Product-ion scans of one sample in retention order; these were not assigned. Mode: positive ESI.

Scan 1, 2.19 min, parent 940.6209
913.0324 | 100; 261.2357 | 87; 923.0024 | 73; 270.2588 | 71; 671.7213 | 57; 417.4149 | 49; 782.8891 | 49; 913.0654 | 48; 411.4457 | 46

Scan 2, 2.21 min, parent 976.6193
976.6262 | 100; 862.5446 | 1

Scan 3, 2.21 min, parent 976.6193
976.6260 | 100; 948.6237 | 1; 225.1252 | 1; 319.3064 | 1

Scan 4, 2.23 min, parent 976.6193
976.6272 | 100

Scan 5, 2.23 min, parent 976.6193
976.6239 | 100; 226.2462 | 1; 948.6221 | 1; 378.1971 | 1

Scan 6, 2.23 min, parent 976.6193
976.6252 | 100; 406.2850 | 1; 948.6219 | 1; 970.8404 | 1; 689.4272 | 1

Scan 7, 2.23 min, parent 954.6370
954.6424 | 100; 258.2923 | 1; 410.4450 | 1; 325.2375 | 1; 841.5357 | 1; 645.4515 | 1; 253.1856 | 1; 537.3721 | 1; 650.4619 | 1; 536.3920 | 1; 770.5234 | 1

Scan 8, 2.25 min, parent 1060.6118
610.4831 | 100; 562.5977 | 66; 188.1687 | 38; 1017.0342 | 36; 1055.1140 | 34; 1020.5609 | 33; 814.6364 | 31; 756.8295 | 29; 1018.0444 | 28; 351.2943 | 28; 476.6622 | 26; 106.0178 | 26; 799.8755 | 25; 907.7515 | 25; 1050.7839 | 24; 914.0306 | 23; 1057.9967 | 23; 574.1036 | 23

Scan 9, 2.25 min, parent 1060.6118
913.0350 | 100; 913.0651 | 70; 539.5894 | 61; 1043.1188 | 53; 816.8591 | 46; 141.1068 | 42; 546.6087 | 41; 799.9320 | 40; 1043.1584 | 30; 914.0449 | 29; 471.5198 | 28; 741.0402 | 26; 1044.1278 | 25; 1017.0665 | 25; 799.8954 | 25; 877.9293 | 24; 537.1381 | 20; 947.9740 | 18

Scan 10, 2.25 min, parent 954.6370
374.3619 | 100; 697.7656 | 91; 643.6149 | 78; 261.2302 | 72; 911.9865 | 63; 468.4812 | 45; 697.8102 | 38; 544.5629 | 32; 949.6335 | 22; 522.8129 | 17; 276.0370 | 14; 772.6987 | 11

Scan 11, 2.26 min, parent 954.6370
630.7131 | 100; 937.0976 | 100; 658.6996 | 70; 797.8611 | 69; 756.8400 | 50; 559.6095 | 49; 331.3016 | 47; 844.8891 | 45; 256.2575 | 43; 112.1048 | 42; 241.9293 | 40; 912.0347 | 40; 940.0226 | 40; 227.2258 | 38; 949.7296 | 37; 666.7502 | 34; 815.8610 | 33; 269.1780 | 32

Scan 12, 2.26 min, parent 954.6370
126.0931 | 100; 843.9261 | 38; 253.2504 | 38; 841.9343 | 29; 285.2677 | 25; 468.4749 | 25; 516.5446 | 23; 784.8815 | 23; 383.4104 | 22; 301.3014 | 22; 842.9462 | 22; 84.0682 | 21; 564.6085 | 21; 431.4028 | 21; 475.4305 | 20; 542.6055 | 20; 771.8550 | 19; 120.0830 | 18

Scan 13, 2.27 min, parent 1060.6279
1060.6294 | 100; 785.5146 | 3; 912.6429 | 3; 912.6033 | 2; 884.6224 | 2; 913.6106 | 2; 261.1535 | 2; 761.9845 | 2; 73.0446 | 2; 1017.6117 | 2; 538.2517 | 2; 56.0629 | 2; 1054.9983 | 1; 269.2161 | 1; 626.4250 | 1; 1043.6219 | 1; 344.2080 | 1; 1042.6578 | 1

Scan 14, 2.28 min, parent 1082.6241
935.6105 | 100; 934.6099 | 49; 936.6151 | 29; 1082.6260 | 14; 406.0752 | 8; 89.0631 | 7; 937.6052 | 6; 233.1312 | 5; 898.5950 | 4; 937.6432 | 4; 413.2106 | 3; 677.3563 | 3

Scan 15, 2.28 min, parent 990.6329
990.6336 | 100; 403.2744 | 4; 411.1451 | 3; 263.1185 | 3; 859.5500 | 2; 849.5533 | 2; 466.8126 | 2; 765.5489 | 2; 877.5940 | 1; 720.4081 | 1

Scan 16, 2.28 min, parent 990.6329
990.6419 | 100; 422.2127 | 7; 632.3530 | 5; 934.6204 | 5; 962.7038 | 4; 446.2834 | 4; 824.5245 | 4; 851.5694 | 4; 777.5357 | 4; 936.5643 | 3; 891.5529 | 3; 707.4872 | 3; 767.5227 | 3; 963.6357 | 3; 437.2942 | 3; 849.5533 | 3; 810.5136 | 3; 728.7855 | 3

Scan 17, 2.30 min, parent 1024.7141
925.0417 | 100; 926.0522 | 45; 84.0689 | 41; 127.1248 | 26; 907.9818 | 26; 152.1552 | 24; 155.1308 | 22; 209.2044 | 22; 63.9964 | 20; 551.5978 | 19; 287.2509 | 18; 118.0916 | 17; 324.3114 | 16; 110.0918 | 14; 969.0814 | 14; 445.4189 | 14; 261.2186 | 13; 998.1885 | 13

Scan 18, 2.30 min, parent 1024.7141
925.0436 | 100; 926.0469 | 62; 927.0488 | 16; 110.0929 | 10; 84.0688 | 9; 129.1078 | 7; 86.0838 | 5; 940.0540 | 5; 499.4985 | 5; 324.3195 | 4; 445.4185 | 4; 939.0549 | 4; 698.7467 | 4; 811.8973 | 4; 374.3427 | 4; 300.2407 | 4; 797.8669 | 3; 219.1823 | 3

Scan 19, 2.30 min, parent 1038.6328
1021.0837 | 100; 132.1048 | 80; 424.4286 | 70; 612.6238 | 68; 541.5182 | 54; 1022.0703 | 50; 494.4995 | 46; 195.8749 | 40; 868.9033 | 36; 321.6507 | 35; 66.9149 | 34; 640.6413 | 33

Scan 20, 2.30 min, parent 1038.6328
640.6316 | 100; 641.6371 | 81; 739.7445 | 76; 551.5613 | 71; 569.5749 | 70; 1022.0909 | 67; 940.9905 | 59; 470.4365 | 55; 739.7736 | 52; 1021.0884 | 51; 570.5751 | 51; 527.4957 | 49; 541.5152 | 43; 612.6146 | 43; 171.1404 | 42; 939.9911 | 40; 868.8980 | 40; 338.3380 | 40

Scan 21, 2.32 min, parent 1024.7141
1024.7201 | 100; 196.1691 | 4; 924.6506 | 2; 924.6250 | 2; 625.5288 | 2; 458.2841 | 2; 517.3845 | 2; 155.1114 | 2; 262.1543 | 2; 124.0731 | 2; 500.3136 | 2; 808.4003 | 2; 311.2117 | 1; 432.2712 | 1; 794.5009 | 1; 591.3970 | 1; 499.3440 | 1; 541.3766 | 1

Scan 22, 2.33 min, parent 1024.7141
1024.7206 | 100; 924.6241 | 6; 925.6284 | 4; 110.0734 | 4; 112.0718 | 3; 241.1889 | 3; 400.2494 | 2; 198.1650 | 2; 197.1618 | 2; 558.3572 | 2; 118.0872 | 2; 457.2671 | 1; 798.5368 | 1; 551.3946 | 1; 565.4221 | 1; 1023.0078 | 1; 796.5270 | 1; 546.3443 | 1

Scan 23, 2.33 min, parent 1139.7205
1139.7157 | 100; 656.4097 | 19; 440.1879 | 15; 329.1971 | 11; 1111.7141 | 11; 1084.6288 | 9; 1119.0770 | 7; 864.5447 | 6; 523.1806 | 5; 1106.2928 | 2; 503.3083 | 2

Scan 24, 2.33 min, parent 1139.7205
1139.7129 | 100; 1024.6824 | 37; 427.2867 | 35; 1025.6909 | 31; 174.1295 | 26; 1132.4382 | 26; 1110.6552 | 21; 898.6707 | 21; 987.5901 | 20; 164.1356 | 18; 158.1234 | 17; 1005.6444 | 16; 1111.6934 | 12; 451.2494 | 11; 1082.6840 | 9; 1125.6875 | 9; 582.8765 | 8; 1113.8503 | 8

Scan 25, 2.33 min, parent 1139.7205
1139.7311 | 100; 86.0927 | 47; 1094.6749 | 40; 885.5860 | 38; 455.0623 | 38; 104.1131 | 33; 385.1784 | 29; 603.4608 | 28; 158.1234 | 28; 924.6077 | 26; 554.3557 | 23; 739.4810 | 20; 663.2763 | 20; 816.3531 | 19; 1020.6788 | 17; 847.5587 | 16; 1002.6422 | 14; 1005.2278 | 13

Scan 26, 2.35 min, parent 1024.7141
1024.7164 | 100; 422.0919 | 1; 796.5195 | 1; 992.5605 | 1; 1018.7589 | 1; 912.6113 | 1; 1018.4363 | 1; 1019.5070 | 1; 265.1701 | 1; 485.5029 | 1; 242.1887 | 1; 910.6422 | 1; 249.1528 | 1; 811.5660 | 1; 512.2295 | 1; 760.8007 | 1

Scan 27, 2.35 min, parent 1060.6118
1060.6227 | 100; 960.6146 | 1; 903.5648 | 1; 977.6387 | 1; 471.7953 | 1; 1016.6362 | 1; 917.5707 | 1; 1058.4188 | 1

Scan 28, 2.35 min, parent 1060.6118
1060.6230 | 100; 961.6115 | 2; 1016.5847 | 2; 960.6124 | 2; 823.5328 | 1; 1042.6055 | 1; 802.4825 | 1; 772.1775 | 1; 1017.5989 | 1; 719.4196 | 1; 517.3210 | 1; 786.5177 | 1; 976.6117 | 1; 836.4026 | 1; 524.2137 | 1; 988.5796 | 1; 772.5103 | 1; 522.3025 | 1

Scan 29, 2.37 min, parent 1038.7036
939.0717 | 100; 940.0560 | 48; 70.0498 | 18; 1021.0748 | 16; 640.6295 | 13; 400.3893 | 13; 897.8497 | 11; 341.3492 | 11; 719.6757 | 10; 825.9054 | 10; 780.8735 | 10; 810.9075 | 9; 127.1264 | 9; 86.0841 | 9; 110.0926 | 9; 657.6669 | 9; 257.0474 | 8; 210.2155 | 8

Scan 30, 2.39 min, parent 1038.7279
939.0574 | 100; 421.4134 | 45; 242.2453 | 40; 374.3421 | 38; 371.3158 | 31; 939.0931 | 30; 482.4297 | 28; 327.1754 | 27; 1022.0641 | 26; 797.8147 | 21; 1034.7655 | 19; 213.1963 | 17; 911.0029 | 16; 940.0351 | 15; 478.4947 | 14; 760.5672 | 14; 406.4288 | 13; 757.8318 | 13

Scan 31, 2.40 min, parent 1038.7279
939.0496 | 100; 940.0603 | 40; 494.5477 | 37; 643.6736 | 34; 187.1372 | 32; 640.6582 | 31; 1022.0988 | 28; 185.1523 | 27; 127.1221 | 24; 129.0998 | 23; 941.0858 | 23; 428.3621 | 23; 86.0812 | 22; 678.7499 | 21; 521.5254 | 21; 941.0468 | 20; 758.7571 | 20; 230.1643 | 19

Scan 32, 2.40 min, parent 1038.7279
940.0709 | 100; 939.0640 | 49; 941.0630 | 41; 110.0906 | 20; 298.2825 | 18; 261.2224 | 17; 86.0837 | 16; 641.6704 | 15; 470.4301 | 15; 84.0679 | 14; 159.1042 | 12; 192.2086 | 12; 1022.0913 | 12; 642.6916 | 12; 253.2473 | 11; 155.1270 | 11; 668.7094 | 10; 157.1420 | 9

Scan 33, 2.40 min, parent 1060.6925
410.3434 | 100; 976.0822 | 57; 653.6285 | 51; 448.3627 | 45; 449.1764 | 44; 1020.6928 | 39; 1045.1256 | 39; 350.8412 | 37; 754.8574 | 35; 1047.2085 | 32; 872.1949 | 28; 785.8237 | 28; 943.9277 | 20

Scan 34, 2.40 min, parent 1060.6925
1017.0786 | 100; 939.0145 | 100; 933.0066 | 99; 702.6924 | 95; 714.1636 | 87; 1029.4998 | 83; 1055.3396 | 78; 491.2676 | 73; 1017.1485 | 61; 1054.5868 | 59; 719.7088 | 58; 955.8438 | 54; 961.3331 | 53; 152.0929 | 49; 1032.1852 | 49; 512.1529 | 46; 1039.5551 | 40; 961.0757 | 38

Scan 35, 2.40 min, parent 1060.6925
979.9032 | 100; 890.9023 | 80; 961.0415 | 73; 696.6554 | 66; 505.4687 | 64; 504.4186 | 61; 843.8736 | 58; 990.0513 | 53; 1016.0547 | 53; 1015.9361 | 52; 512.5077 | 43; 420.3665 | 42; 962.0747 | 42; 832.7905 | 39; 1004.0648 | 37; 1015.0626 | 36; 733.7355 | 36; 962.6748 | 36

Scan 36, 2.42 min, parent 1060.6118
1060.6190 | 100; 1032.6265 | 4; 1019.1204 | 3; 931.5748 | 2; 758.9223 | 2; 1053.6831 | 1; 961.6392 | 1; 706.1484 | 1; 972.6821 | 1; 1055.0546 | 1

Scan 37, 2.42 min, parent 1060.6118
1060.6156 | 100; 818.4985 | 5; 892.4452 | 5; 375.6549 | 3; 519.2874 | 3; 992.6370 | 3; 1032.6624 | 3; 733.4677 | 2; 552.2943 | 2; 788.4196 | 2; 1055.2101 | 1; 554.1787 | 1; 1055.0867 | 1; 1019.8712 | 1; 558.3529 | 1; 1054.6969 | 1; 468.1584 | 1; 566.2544 | 1

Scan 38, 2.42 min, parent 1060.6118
1060.6193 | 100; 1016.5708 | 5; 232.1609 | 5; 854.5380 | 4; 909.6277 | 4; 1007.6600 | 4; 1017.5768 | 3; 556.3113 | 3; 988.5775 | 3; 913.6152 | 3; 714.4866 | 2; 777.5275 | 2; 1002.5643 | 2; 776.4451 | 2; 577.0966 | 2; 634.3618 | 2; 889.5165 | 2; 847.8495 | 2

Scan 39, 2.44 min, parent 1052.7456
1052.7534 | 100; 952.6630 | 2; 953.6779 | 1

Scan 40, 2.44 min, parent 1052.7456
1052.7534 | 100; 952.6528 | 4; 953.6564 | 3; 86.0858 | 2; 138.1240 | 1; 267.2367 | 1; 1037.6974 | 1; 225.1488 | 1; 954.6560 | 1; 528.3452 | 1; 1013.4237 | 1; 726.4684 | 1; 227.1644 | 1; 445.2927 | 1; 261.1472 | 1; 110.0901 | 1; 296.2235 | 1

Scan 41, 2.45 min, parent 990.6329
990.6403 | 100; 690.2460 | 1; 623.4747 | 1

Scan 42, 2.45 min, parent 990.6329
990.6382 | 100; 962.6240 | 3; 903.5539 | 3; 918.5667 | 2; 946.5698 | 1; 947.5895 | 1; 904.5560 | 1; 948.5776 | 1; 184.0612 | 1; 749.4926 | 1; 490.3259 | 1; 596.3429 | 1; 963.6628 | 1; 784.5244 | 1; 890.5899 | 1; 864.4824 | 1; 362.2058 | 1; 849.5016 | 1

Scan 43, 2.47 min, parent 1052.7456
1052.7505 | 100; 952.6503 | 3; 953.6606 | 2; 281.1816 | 1; 935.6545 | 1; 1046.3109 | 1; 239.1694 | 1; 233.1785 | 1

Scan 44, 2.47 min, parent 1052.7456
952.6607 | 100; 953.6652 | 83; 1052.7509 | 76; 954.6622 | 14; 183.1506 | 14; 138.1281 | 10; 924.6196 | 9; 924.6698 | 6; 129.0971 | 6; 165.1351 | 6; 584.3723 | 6; 544.3679 | 6; 242.1825 | 5; 86.0939 | 5; 72.0789 | 5; 925.6043 | 4; 400.2554 | 4; 839.5741 | 4

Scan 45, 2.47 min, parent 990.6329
990.6320 | 100; 810.3704 | 5; 918.5566 | 4; 467.2661 | 2; 979.4995 | 2; 924.8647 | 2; 873.6061 | 2; 481.2742 | 1

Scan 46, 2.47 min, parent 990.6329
990.6317 | 100; 954.0425 | 9; 680.3490 | 4; 385.9453 | 3; 964.3471 | 2; 963.6202 | 2; 904.5589 | 1

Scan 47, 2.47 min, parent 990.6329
990.6370 | 100; 487.3250 | 12; 258.1018 | 11; 700.4557 | 10; 561.3572 | 7; 636.3845 | 7; 211.1752 | 6; 780.5367 | 5; 747.5163 | 5; 986.1472 | 5; 879.5748 | 5; 211.1438 | 5; 960.5773 | 4; 567.8230 | 4; 962.7003 | 4; 903.5788 | 3; 904.5555 | 3; 878.5618 | 3

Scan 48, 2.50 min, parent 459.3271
459.3317 | 100; 459.7514 | 1; 459.8045 | 1

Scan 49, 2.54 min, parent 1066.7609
1066.7632 | 100; 966.6754 | 2; 488.7465 | 1; 127.1062 | 1; 240.1859 | 1

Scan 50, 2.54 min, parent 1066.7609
1066.7622 | 100; 966.6582 | 8; 966.6844 | 6; 967.6772 | 3; 86.1150 | 1; 138.1475 | 1; 120.1000 | 1; 155.1858 | 1; 200.1617 | 1; 228.1972 | 1; 465.3623 | 1; 188.8714 | 1

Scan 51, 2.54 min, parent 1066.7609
966.6783 | 100; 967.6801 | 87; 1066.7638 | 79; 968.6838 | 17; 138.1481 | 10; 86.1161 | 8; 183.1691 | 6; 938.6631 | 4; 374.2570 | 4; 612.4244 | 4; 298.2292 | 3; 838.5707 | 3

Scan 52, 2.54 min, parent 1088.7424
1088.7445 | 100; 988.6482 | 1; 935.6247 | 1; 988.6860 | 1; 665.4726 | 1; 358.0125 | 1; 530.2935 | 1; 343.3516 | 1

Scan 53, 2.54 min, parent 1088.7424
1088.7405 | 100; 988.6561 | 2; 375.2901 | 1; 988.6972 | 1

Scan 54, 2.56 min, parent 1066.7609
967.0998 | 100; 939.1185 | 42; 428.4327 | 39; 1061.7888 | 33; 968.1457 | 31; 487.4957 | 29; 939.0391 | 27; 443.4411 | 27; 347.9490 | 26; 940.0585 | 26; 471.2741 | 19; 86.0811 | 18; 1061.5071 | 18; 1062.4498 | 16; 1061.4111 | 16; 660.0538 | 16; 739.7479 | 13; 970.0081 | 11

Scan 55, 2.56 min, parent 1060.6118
1017.0399 | 100; 1054.0966 | 69; 170.0001 | 64; 83.0378 | 61; 620.8939 | 60; 972.8079 | 59; 1057.1732 | 53; 608.0072 | 47; 1018.0214 | 47; 277.1999 | 44; 842.8495 | 42; 875.5660 | 36; 1011.7954 | 35; 1021.2071 | 35; 477.7389 | 33; 1055.6895 | 33; 523.4258 | 31; 920.4030 | 29

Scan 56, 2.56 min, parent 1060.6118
1017.0631 | 100; 1018.0565 | 58; 115.0713 | 54; 681.6468 | 50; 1017.1415 | 49

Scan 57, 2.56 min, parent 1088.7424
989.0950 | 100; 292.2739 | 34; 227.2055 | 32; 990.1059 | 30; 673.8015 | 28; 1071.1781 | 23; 680.7148 | 20; 537.7307 | 17; 273.7444 | 15; 1082.4042 | 12; 1072.9523 | 12; 1083.1184 | 9

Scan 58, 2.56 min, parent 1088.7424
961.0566 | 100; 989.0950 | 86; 297.2141 | 46; 935.0129 | 44; 990.0908 | 43; 993.6710 | 34; 1082.4583 | 21; 1085.0193 | 20; 962.0524 | 16; 1049.0470 | 14; 254.2698 | 13; 563.6028 | 13; 543.0104 | 13; 1083.3240 | 12; 936.9945 | 12; 779.2249 | 12; 1084.1776 | 11; 473.5069 | 11

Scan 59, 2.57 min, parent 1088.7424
989.1033 | 100; 961.0583 | 34; 990.1335 | 18; 629.6706 | 16; 533.5419 | 15; 935.0167 | 13; 962.0433 | 12; 962.0865 | 8; 937.0701 | 8; 990.4976 | 7; 379.2032 | 6; 990.0835 | 6; 936.0304 | 6; 935.0482 | 6; 992.1309 | 5; 933.0433 | 5; 1082.4127 | 5; 992.5452 | 5

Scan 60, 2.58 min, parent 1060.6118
623.4476 | 100; 721.4946 | 89; 837.0341 | 78; 1033.0747 | 70; 887.8909 | 57; 561.5673 | 55; 198.2096 | 51; 874.8874 | 46; 1017.0120 | 33; 1057.7908 | 32; 676.1214 | 28; 1056.9247 | 27; 594.2364 | 23; 865.2891 | 19; 1056.0564 | 16; 1057.5204 | 14; 1056.0120 | 13; 1055.4065 | 12

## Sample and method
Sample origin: Antarctic bacteria
MS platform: Agilent QTOF
Run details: medium: R2YE; treatment: sodium nitroprusside (SNP)
Project: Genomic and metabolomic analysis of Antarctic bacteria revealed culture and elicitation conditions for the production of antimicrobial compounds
